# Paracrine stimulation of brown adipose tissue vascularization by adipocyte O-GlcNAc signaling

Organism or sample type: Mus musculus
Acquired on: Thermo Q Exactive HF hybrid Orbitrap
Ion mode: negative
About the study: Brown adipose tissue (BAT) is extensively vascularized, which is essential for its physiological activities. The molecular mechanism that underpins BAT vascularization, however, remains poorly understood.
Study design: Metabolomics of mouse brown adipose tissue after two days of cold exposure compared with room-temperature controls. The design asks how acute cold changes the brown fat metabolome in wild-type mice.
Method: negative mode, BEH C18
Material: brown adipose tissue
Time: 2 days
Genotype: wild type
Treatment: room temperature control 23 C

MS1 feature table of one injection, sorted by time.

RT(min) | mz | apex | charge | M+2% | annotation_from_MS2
0.17 | 89.0244 | 5.3e5 | - | - |
0.27 | 89.0244 | 5.1e5 | - | - | C3H5O3-
0.39 | 174.9561 | 5.0e5 | - | - |
0.39 | 89.0244 | 5.0e5 | - | - |
0.41 | 174.9561 | 4.8e5 | - | - |
0.41 | 89.0244 | 4.8e5 | - | - |
0.57 | 338.9887 | 2.9e6 | 1 | 2 | C6H13O12P2-
0.57 | 368.9993 | 8.1e5 | 1 | - | C7H15O13P2-
0.57 | 333.0270 | 7.8e5 | - | - |
0.57 | 219.0117 | 3.5e5 | - | - |
0.58 | 275.0171 | 1.1e6 | 1 | 2 | C6H12O10P-
0.58 | 275.0212 | 9.7e5 | - | - |
0.58 | 194.9274 | 9.5e5 | - | - |
0.58 | 146.0454 | 7.4e5 | - | - | C5H9NO4 [M-H]-
0.59 | 356.9899 | 2.2e6 | 1 | - |
0.59 | 336.0158 | 5.6e5 | - | - |
0.60 | 96.9603 | 9.7e6 | - | - |
0.60 | 173.0092 | 2.6e6 | 1 | - |
0.60 | 519.0512 | 1.5e6 | 1 | - |
0.60 | 366.0263 | 9.2e5 | 1 | - |
0.61 | 259.0221 | 3.7e7 | 1 | 2 |
0.61 | 194.9464 | 1.8e7 | - | - |
0.61 | 78.9590 | 1.2e7 | - | - |
0.61 | 356.9992 | 7.2e6 | 1 | 2 | C6H15O13P2-
0.61 | 115.0037 | 3.9e6 | 1 | - |
0.61 | 289.0327 | 3.8e6 | 1 | - |
0.61 | 124.0070 | 1.6e6 | - | - | C2H7NO3S [M-H]-
0.61 | 158.9255 | 1.1e6 | - | - |
0.61 | 292.9230 | 8.3e5 | - | - |
0.61 | 147.0299 | 7.9e5 | 1 | - |
0.61 | 241.0117 | 7.3e5 | - | - |
0.61 | 85.0295 | 5.7e5 | - | - |
0.61 | 326.9884 | 5.6e5 | - | - |
0.61 | 168.9908 | 5.4e5 | - | - |
0.61 | 565.0478 | 5.1e5 | 1 | - |
0.61 | 289.1150 | 4.8e5 | - | - |
0.61 | 387.0096 | 4.3e5 | - | - |
0.61 | 98.9558 | 4.1e5 | - | - |
0.61 | 199.0012 | 3.9e5 | - | - |
0.61 | 196.9507 | 3.2e5 | - | - |
0.62 | 96.9696 | 6.8e7 | 1 | 1 | H2O4P-
0.62 | 191.0197 | 3.9e7 | 1 | 1 | Citric acid, C6H8O7 [M-H]-
0.62 | 133.0143 | 3.5e7 | 1 | 1 | C4H5O5-
0.62 | 146.0460 | 2.5e7 | 1 | 1 | C5H9NO4 [M-H]-
0.62 | 132.0303 | 1.4e7 | 1 | 1 | C4H7NO4 [M-H]-
0.62 | 188.0565 | 6.0e6 | 1 | - | N-acetyl-dl-glutamic acid, C7H11NO5 [M-H]-
0.62 | 132.9464 | 5.9e6 | - | - |
0.62 | 229.0117 | 4.5e6 | 1 | - |
0.62 | 273.0378 | 3.7e6 | 1 | - |
0.62 | 111.0088 | 3.7e6 | 1 | - |
0.62 | 611.1461 | 3.2e6 | 1 | 12 |
0.62 | 128.0354 | 3.2e6 | 1 | - |
0.62 | 102.0560 | 2.2e6 | 1 | - |
0.62 | 134.9434 | 2.0e6 | - | - |
0.62 | 140.0119 | 1.4e6 | - | - |
0.62 | 300.0487 | 1.1e6 | 1 | 12 |
0.62 | 425.0803 | 9.9e5 | 1 | - |
0.62 | 171.0065 | 8.2e5 | - | - |
0.62 | 305.0684 | 7.2e5 | 2 | - |
0.62 | 160.0616 | 6.6e5 | - | - |
0.62 | 333.0590 | 5.8e5 | 1 | - |
0.62 | 244.0225 | 5.5e5 | - | - |
0.62 | 258.0382 | 4.3e5 | 1 | - |
0.62 | 280.0353 | 4.3e5 | - | - |
0.62 | 237.9885 | 4.1e5 | - | - |
0.62 | 203.0673 | 3.8e5 | - | - |
0.62 | 205.0353 | 3.4e5 | - | - |
0.63 | 96.9696 | 5.5e7 | 1 | 1 | H2O4P-
0.63 | 165.0405 | 1.8e7 | 1 | 1 |
0.63 | 78.9590 | 1.2e7 | - | - |
0.63 | 195.0510 | 6.0e6 | 1 | - |
0.63 | 89.0244 | 5.1e6 | - | - |
0.63 | 606.0739 | 1.7e6 | 1 | 4 |
0.63 | 324.0934 | 1.6e6 | 1 | - |
0.63 | 135.0300 | 1.5e6 | 1 | - |
0.63 | 168.0432 | 1.0e6 | - | - |
0.63 | 185.0125 | 7.9e5 | - | - |
0.63 | 88.9880 | 7.4e5 | - | - |
0.63 | 105.0193 | 6.9e5 | - | - |
0.63 | 110.9853 | 6.5e5 | - | - |
0.63 | 296.0079 | 5.3e5 | - | - |
0.63 | 445.0527 | 5.2e5 | - | - |
0.63 | 87.0087 | 3.9e5 | - | - |
0.63 | 176.0565 | 3.8e5 | - | - |
0.63 | 197.8079 | 3.6e5 | - | - |
0.63 | 306.0513 | 3.3e5 | - | - |
0.63 | 195.8108 | 3.3e5 | - | - |
0.63 | 211.0012 | 3.3e5 | - | - |
0.64 | 124.0074 | 1.6e8 | 1 | - | C2H7NO3S [M-H]-
0.64 | 215.0327 | 9.4e6 | 1 | 32 |
0.64 | 245.0430 | 6.0e6 | 1 | - |
0.64 | 221.9842 | 4.2e6 | - | - |
0.64 | 384.0369 | 2.7e6 | 1 | 4 |
0.64 | 129.0194 | 2.2e6 | 1 | - |
0.64 | 152.9959 | 1.6e6 | - | - |
0.64 | 472.0130 | 9.4e5 | - | - |
0.64 | 122.9759 | 8.1e5 | - | - |
0.64 | 124.9914 | 7.4e5 | - | - |
0.64 | 308.0985 | 7.1e5 | 1 | - |
0.64 | 202.0721 | 6.6e5 | - | - |
0.64 | 346.9989 | 6.2e5 | - | - |
0.64 | 213.0169 | 4.7e5 | - | - |
0.64 | 196.0285 | 4.4e5 | - | - |
0.64 | 307.0732 | 3.8e5 | - | - |
0.64 | 225.0615 | 7.8e6 | 1 | 2 |
0.64 | 249.0218 | 7.8e6 | 1 | 7 |
0.64 | 214.0486 | 5.7e6 | - | - | C5H13NO6P-
0.64 | 104.0353 | 4.5e6 | 1 | - |
0.64 | 125.0107 | 3.3e6 | - | - |
0.64 | 381.1100 | 3.2e6 | 1 | - |
0.64 | 292.0719 | 2.0e6 | 1 | 33 |
0.64 | 131.0462 | 2.0e6 | - | - |
0.64 | 125.0067 | 1.3e6 | - | - |
0.64 | 126.9050 | 1.1e6 | - | - |
0.64 | 354.0723 | 1.1e6 | - | - |
0.64 | 79.9574 | 7.1e5 | - | - |
0.64 | 499.0506 | 6.4e5 | - | - |
0.64 | 322.0444 | 6.3e5 | 1 | - |
0.64 | 152.0024 | 6.0e5 | - | - |
0.64 | 190.0722 | 5.6e5 | - | - |
0.64 | 125.0044 | 5.3e5 | - | - |
0.64 | 343.9946 | 3.4e5 | - | - |
0.64 | 297.0759 | 3.2e5 | - | - |
0.65 | 124.0074 | 1.6e8 | 1 | - | C2H7NO3S [M-H]-
0.65 | 145.0619 | 1.2e7 | 1 | - | C5H9N2O3-
0.65 | 302.1008 | 4.7e6 | 1 | 1 | C9H21NO8P-
0.65 | 179.0562 | 3.8e6 | 1 | - |
0.65 | 242.0798 | 3.0e6 | 1 | - |
0.65 | 285.1123 | 1.9e6 | 1 | - |
0.65 | 410.1269 | 1.3e6 | - | - |
0.65 | 88.0404 | 1.3e6 | - | - |
0.65 | 286.0599 | 9.9e5 | 1 | 4 |
0.65 | 127.0513 | 8.4e5 | - | - |
0.65 | 196.0745 | 8.1e5 | - | - |
0.65 | 258.0745 | 6.1e5 | - | - |
0.65 | 256.0494 | 4.8e5 | - | - |
0.66 | 89.0244 | 1.6e7 | 1 | 1 |
0.66 | 271.0037 | 4.1e6 | - | - |
0.66 | 206.1033 | 3.3e6 | 1 | - |
0.66 | 146.0823 | 2.9e6 | 1 | - |
0.66 | 112.9856 | 2.9e6 | - | - |
0.66 | 173.0092 | 2.5e6 | - | - |
0.66 | 181.9660 | 2.3e6 | - | - |
0.66 | 243.9659 | 1.2e6 | - | - |
0.66 | 275.0535 | 1.1e6 | - | - |
0.66 | 187.0419 | 1.1e6 | - | - |
0.66 | 286.9775 | 8.6e5 | - | - |
0.66 | 74.0247 | 8.2e5 | - | - |
0.66 | 108.0125 | 6.0e5 | - | - |
0.66 | 183.9631 | 5.7e5 | - | - |
0.66 | 364.0916 | 4.7e5 | - | - |
0.66 | 154.9283 | 4.2e5 | - | - |
0.66 | 92.9280 | 3.5e5 | - | - |
0.66 | 292.0582 | 3.4e5 | - | - |
0.67 | 124.0075 | 5.9e7 | - | - | C2H7NO3S [M-H]-
0.67 | 118.0510 | 7.9e6 | 1 | - | C4H9NO3 [M-H]-
0.67 | 139.9846 | 3.0e6 | - | - |
0.67 | 189.0576 | 2.3e6 | - | - |
0.67 | 269.0875 | 2.2e6 | - | - |
0.67 | 323.0284 | 2.0e6 | 1 | - |
0.67 | 298.1140 | 1.4e6 | - | - |
0.67 | 256.0590 | 5.5e5 | - | - |
0.67 | 265.0472 | 5.1e5 | - | - |
0.67 | 239.0770 | 4.8e5 | - | - |
0.67 | 161.0456 | 4.2e5 | - | - |
0.67 | 228.0642 | 3.7e5 | - | - |
0.67 | 157.0367 | 3.7e5 | - | - |
0.67 | 236.0207 | 3.6e5 | - | - |
0.67 | 284.0983 | 3.3e5 | - | - |
0.68 | 130.0622 | 4.4e6 | 1 | - |
0.68 | 191.9948 | 3.0e6 | 1 | - |
0.68 | 191.0733 | 1.2e6 | - | - |
0.68 | 186.0384 | 1.1e6 | - | - |
0.68 | 213.0492 | 8.7e5 | - | - |
0.68 | 310.1142 | 8.1e5 | - | - |
0.68 | 101.0244 | 8.1e5 | - | - |
0.68 | 164.9571 | 7.3e5 | - | - |
0.68 | 71.0138 | 7.2e5 | - | - |
0.68 | 188.0208 | 6.2e5 | - | - |
0.68 | 277.0584 | 5.6e5 | - | - |
0.68 | 157.0119 | 5.3e5 | - | - |
0.68 | 113.0244 | 3.9e5 | - | - |
0.68 | 230.0644 | 3.8e5 | - | - |
0.68 | 155.0656 | 3.6e5 | - | - |
0.68 | 472.0538 | 3.5e5 | - | - |
0.69 | 347.0398 | 2.0e7 | 1 | - | Inosine-5'-monophosphate, C10H13N4O8P [M-H]-
0.69 | 167.0211 | 1.5e7 | 1 | - | Uric acid, C5H4N4O3 [M-H]-
0.69 | 88.0404 | 6.5e6 | 1 | - |
0.69 | 198.0496 | 5.2e6 | 1 | - |
0.69 | 369.0217 | 4.3e6 | 1 | - |
0.69 | 103.0401 | 2.8e6 | - | - |
0.69 | 362.0505 | 2.1e6 | 1 | - |
0.69 | 384.9955 | 1.7e6 | 1 | 6 |
0.69 | 114.0560 | 1.6e6 | 1 | - |
0.69 | 130.0510 | 1.4e6 | - | - |
0.69 | 199.0376 | 1.3e6 | - | - |
0.69 | 147.0300 | 1.1e6 | - | - |
0.69 | 125.0179 | 1.1e6 | - | - |
0.69 | 119.0350 | 1.0e6 | - | - |
0.69 | 437.0088 | 9.9e5 | - | - |
0.69 | 189.0404 | 9.6e5 | - | - |
0.69 | 346.0557 | 8.7e5 | 1 | - |
0.69 | 235.0083 | 5.5e5 | - | - |
0.69 | 214.0235 | 5.3e5 | - | - |
0.69 | 220.0825 | 4.4e5 | - | - |
0.69 | 266.0878 | 4.4e5 | - | - |
0.69 | 156.0279 | 4.4e5 | - | - |
0.69 | 266.0367 | 4.1e5 | - | - |
0.69 | 384.0325 | 3.9e5 | - | - |
0.69 | 209.0666 | 3.6e5 | - | - |
0.69 | 166.0180 | 3.4e5 | - | - |
0.69 | 112.0517 | 3.3e5 | - | - |
0.69 | 283.0681 | 3.2e5 | - | - |
0.70 | 243.0620 | 4.8e6 | 1 | - |
0.70 | 184.0591 | 3.8e6 | 1 | - |
0.70 | 111.0201 | 1.4e6 | - | - |
0.70 | 182.0435 | 7.7e5 | - | - |
0.70 | 452.9826 | 7.3e5 | 1 | - |
0.70 | 171.0275 | 7.0e5 | - | - |
0.70 | 222.0495 | 6.8e5 | 1 | - |
0.70 | 289.0674 | 6.0e5 | - | - |
0.70 | 172.0228 | 5.9e5 | - | - |
0.70 | 117.0751 | 4.4e5 | - | - |
0.71 | 151.0262 | 7.0e6 | 1 | - |
0.71 | 135.0313 | 6.1e6 | 1 | 1 | C5H3N4O-
0.71 | 180.0667 | 2.4e6 | 1 | - |
0.71 | 267.0732 | 2.1e6 | 1 | - |
0.71 | 145.0983 | 2.0e6 | 1 | - |
0.71 | 213.0856 | 1.5e6 | 1 | - |
0.71 | 102.9568 | 1.3e6 | - | - |
0.71 | 248.0538 | 7.4e5 | 1 | - |
0.71 | 203.0186 | 6.1e5 | - | - |
0.71 | 104.9539 | 4.1e5 | - | - |
0.71 | 200.0330 | 3.7e5 | - | - |
0.71 | 207.9687 | 3.4e5 | - | - |
0.72 | 252.0463 | 4.2e5 | - | - |
0.72 | 219.0134 | 3.5e5 | - | - |
0.72 | 112.9857 | 5.3e7 | 1 | 1 | C2F3O2-
0.72 | 128.9596 | 9.4e6 | 1 | 8 |
0.72 | 316.9478 | 2.6e6 | 1 | 2 |
0.72 | 384.9351 | 6.1e5 | 1 | - |
0.72 | 536.8830 | 3.2e5 | 1 | - |
0.73 | 112.9857 | 5.8e7 | 1 | 1 | C2F3O2-
0.73 | 248.9602 | 1.1e7 | 1 | 1 |
0.73 | 180.9731 | 7.3e6 | 1 | 1 |
0.73 | 332.9218 | 3.2e6 | 1 | 6 |
0.73 | 400.9091 | 1.2e6 | 1 | - |
0.73 | 484.8700 | 9.5e5 | 1 | 11 |
0.73 | 500.8437 | 6.7e5 | 1 | 19 |
0.73 | 86.9863 | 5.4e5 | - | - |
0.74 | 264.9341 | 6.0e6 | 1 | 6 |
0.74 | 348.8957 | 2.0e6 | 1 | 13 |
0.74 | 196.9470 | 1.8e6 | 1 | 7 |
0.74 | 280.9081 | 1.6e6 | 1 | 14 |
0.74 | 148.0439 | 1.3e6 | 1 | - |
0.74 | 216.0311 | 1.2e6 | 1 | 3 |
0.74 | 416.8830 | 1.2e6 | 1 | 13 |
0.74 | 330.0781 | 1.1e6 | 1 | - |
0.74 | 468.8961 | 7.4e5 | 1 | 8 |
0.74 | 432.8568 | 6.0e5 | 1 | 22 |
0.74 | 364.8695 | 5.7e5 | 1 | 22 |
0.74 | 552.8567 | 5.5e5 | 1 | 13 |
0.74 | 568.8320 | 4.8e5 | 1 | 19 |
0.74 | 154.9739 | 4.7e5 | - | - |
0.74 | 152.9782 | 4.3e5 | - | - |
0.74 | 84.9907 | 4.1e5 | - | - |
0.75 | 128.9596 | 9.1e6 | 1 | 8 |
0.76 | 218.1033 | 7.7e5 | - | - | pantothenic acid, C9H17NO5 [M-H]-
0.77 | 112.9857 | 4.4e7 | - | - | C2F3O2-
0.77 | 124.0072 | 1.2e6 | - | - | C2H7NO3S [M-H]-
0.77 | 241.0917 | 8.2e5 | 1 | - |
0.78 | 116.0717 | 2.0e6 | - | - |
0.80 | 173.1044 | 2.6e6 | 1 | - | C6H14N4O2 [M-H]-
0.80 | 131.0826 | 6.2e5 | 1 | - |
0.82 | 194.1034 | 4.1e5 | - | - |
0.85 | 151.0262 | 1.7e6 | - | - |
0.87 | 89.0244 | 8.2e5 | - | - |
0.87 | 75.0087 | 3.4e5 | 1 | - |
0.90 | 116.0718 | 6.4e5 | - | - |
0.92 | 148.0440 | 1.1e6 | - | - |
0.92 | 128.9597 | 3.2e5 | - | - |
0.95 | 112.9857 | 1.4e6 | - | - |
0.95 | 89.0244 | 7.4e5 | - | - |
0.96 | 148.0440 | 1.5e6 | 1 | 5 |
0.97 | 180.0667 | 3.3e6 | 1 | - | Tyrosine, C9H11NO3 [M-H]-
0.98 | 130.0874 | 6.2e5 | - | - |
0.99 | 242.0781 | 5.9e5 | 1 | - |
1.01 | 135.0314 | 1.0e7 | 1 | - |
1.01 | 180.0667 | 6.4e6 | 1 | 1 | Tyrosine, C9H11NO3 [M-H]-
1.01 | 124.0074 | 5.7e5 | - | - | C2H7NO3S [M-H]-
1.02 | 151.0262 | 2.9e7 | 1 | - |
1.02 | 130.0875 | 3.0e6 | - | - |
1.02 | 152.0295 | 1.7e6 | 1 | 1 |
1.02 | 89.0244 | 7.2e5 | - | - |
1.02 | 152.0232 | 4.0e5 | 1 | - |
1.05 | 130.0874 | 3.1e6 | - | - |
1.06 | 151.0262 | 2.5e7 | - | - |
1.09 | 131.0907 | 6.2e5 | - | - |
1.11 | 243.0620 | 6.6e6 | 1 | 1 |
1.11 | 279.0387 | 3.8e6 | 1 | 32 |
1.11 | 306.0578 | 2.4e6 | 1 | 1 |
1.11 | 218.1033 | 2.0e6 | - | - | pantothenic acid, C9H17NO5 [M-H]-
1.11 | 289.0675 | 9.2e5 | 1 | 1 |
1.11 | 89.0244 | 7.1e5 | - | - |
1.12 | 130.0874 | 1.0e7 | 1 | - |
1.15 | 89.0244 | 6.7e5 | - | - |
1.16 | 218.1033 | 2.0e6 | 1 | - | pantothenic acid, C9H17NO5 [M-H]-
1.17 | 130.0874 | 9.3e6 | 1 | - |
1.20 | 133.1062 | 1.5e6 | - | - |
1.21 | 218.1033 | 2.0e6 | - | - | pantothenic acid, C9H17NO5 [M-H]-
1.22 | 89.0244 | 6.4e5 | - | - | C3H5O3-
1.27 | 174.9561 | 3.6e5 | - | - |
1.30 | 89.0244 | 5.7e5 | - | - | C3H5O3-
1.38 | 75.0087 | 3.3e5 | - | - |
1.41 | 89.0244 | 6.1e5 | - | - | C3H5O3-
1.47 | 89.0244 | 5.5e5 | - | - | C3H5O3-
1.48 | 75.0087 | 3.2e5 | - | - |
1.49 | 130.0874 | 5.5e5 | - | - |
1.49 | 174.9562 | 3.7e5 | - | - |
1.50 | 267.0732 | 6.6e5 | - | - |
1.53 | 89.0244 | 5.9e5 | - | - | C3H5O3-
1.53 | 75.0087 | 3.2e5 | - | - |
1.54 | 267.0732 | 8.2e5 | - | - |
1.56 | 89.0244 | 6.0e5 | - | - | C3H5O3-
1.59 | 89.0244 | 6.0e5 | - | - | C3H5O3-
1.63 | 75.0087 | 3.2e5 | - | - |
1.65 | 89.0244 | 6.1e5 | - | - | C3H5O3-
1.68 | 75.0087 | 3.3e5 | - | - |
1.72 | 267.0732 | 2.5e6 | 1 | 1 |
1.77 | 89.0244 | 5.9e5 | - | - | C3H5O3-
1.85 | 89.0244 | 5.6e5 | - | - |
1.87 | 89.0244 | 5.3e5 | - | - |
1.93 | 89.0244 | 5.1e5 | - | - |
2.00 | 75.0087 | 3.4e5 | - | - |
2.05 | 89.0244 | 5.7e5 | - | - | C3H5O3-
2.12 | 89.0244 | 5.3e5 | - | - |
2.17 | 89.0244 | 5.5e5 | - | - |
2.20 | 89.0244 | 5.3e5 | - | - |
2.21 | 89.0244 | 5.3e5 | - | - |
2.23 | 89.0244 | 5.5e5 | - | - |
2.26 | 89.0244 | 5.5e5 | - | - |
2.33 | 146.9661 | 4.1e5 | - | - |
2.34 | 89.0244 | 5.8e5 | - | - |
2.36 | 89.0244 | 6.2e5 | - | - |
2.42 | 164.0718 | 1.2e7 | 1 | - | C9H11NO2 [M-H]-
2.42 | 173.1019 | 4.2e6 | - | - |
2.42 | 165.0751 | 1.1e6 | 1 | - |
2.42 | 147.0453 | 4.3e5 | 1 | - |
2.42 | 172.0986 | 3.2e5 | - | - |
2.44 | 89.0244 | 6.2e5 | - | - |
2.47 | 283.0682 | 3.8e5 | 1 | 1 |
2.56 | 89.0244 | 5.7e5 | - | - |
2.57 | 174.9561 | 4.5e5 | - | - |
2.66 | 174.9561 | 4.6e5 | - | - |
2.72 | 495.1011 | 4.6e5 | 2 | - |
2.75 | 89.0244 | 5.4e5 | - | - |
2.75 | 172.9914 | 3.6e5 | 1 | 4 |
2.77 | 174.9561 | 4.6e5 | - | - |
2.78 | 89.0244 | 5.8e5 | - | - |
2.82 | 89.0244 | 5.1e5 | - | - |
2.90 | 89.0244 | 5.4e5 | - | - |
2.93 | 89.0244 | 6.2e5 | - | - |
2.96 | 208.1139 | 9.9e6 | 1 | 1 |
2.96 | 207.1077 | 6.2e5 | 1 | 11 |
3.00 | 203.0826 | 4.9e6 | 1 | 1 | Tryptophan, C11H12N2O2 [M-H]-
3.01 | 146.9661 | 6.1e5 | - | - |
3.08 | 89.0244 | 5.2e5 | - | - |
3.11 | 89.0244 | 5.6e5 | - | - |
3.12 | 146.9661 | 4.1e5 | - | - |
3.15 | 89.0244 | 5.7e5 | - | - |
3.25 | 89.0244 | 5.8e5 | - | - |
3.38 | 89.0244 | 5.8e5 | - | - |
3.38 | 174.9561 | 4.9e5 | - | - |
3.38 | 146.9661 | 4.6e5 | - | - |
3.48 | 146.9661 | 4.5e5 | - | - |
3.59 | 713.1727 | 7.7e5 | 1 | 6 |
3.60 | 784.1538 | 2.5e6 | 1 | 7 |
3.64 | 89.0244 | 6.1e5 | - | - |
3.64 | 174.9562 | 4.0e5 | - | - |
3.66 | 89.0244 | 5.9e5 | - | - |
3.69 | 146.9661 | 4.7e5 | - | - |
3.73 | 174.9561 | 4.9e5 | - | - |
3.76 | 146.9661 | 5.5e5 | - | - |
3.80 | 146.9661 | 5.4e5 | - | - |
3.86 | 146.9661 | 5.6e5 | - | - |
3.89 | 89.0244 | 5.9e5 | - | - |
3.95 | 146.9661 | 5.4e5 | - | - |
3.96 | 174.9561 | 4.8e5 | 1 | - |
3.98 | 146.9660 | 5.8e5 | - | - |
3.99 | 89.0244 | 5.8e5 | - | - |
4.02 | 89.0244 | 6.2e5 | - | - |
4.02 | 146.9661 | 6.1e5 | - | - |
4.07 | 174.9561 | 4.8e5 | - | - |
4.11 | 172.0980 | 6.2e5 | 1 | 1 |
4.14 | 146.9661 | 5.8e5 | - | - |
4.15 | 89.0244 | 5.7e5 | - | - |
4.19 | 168.9895 | 1.1e6 | 1 | - |
4.19 | 212.9792 | 4.3e5 | 1 | - |
4.21 | 174.9561 | 4.8e5 | - | - |
4.24 | 89.0244 | 6.0e5 | - | - |
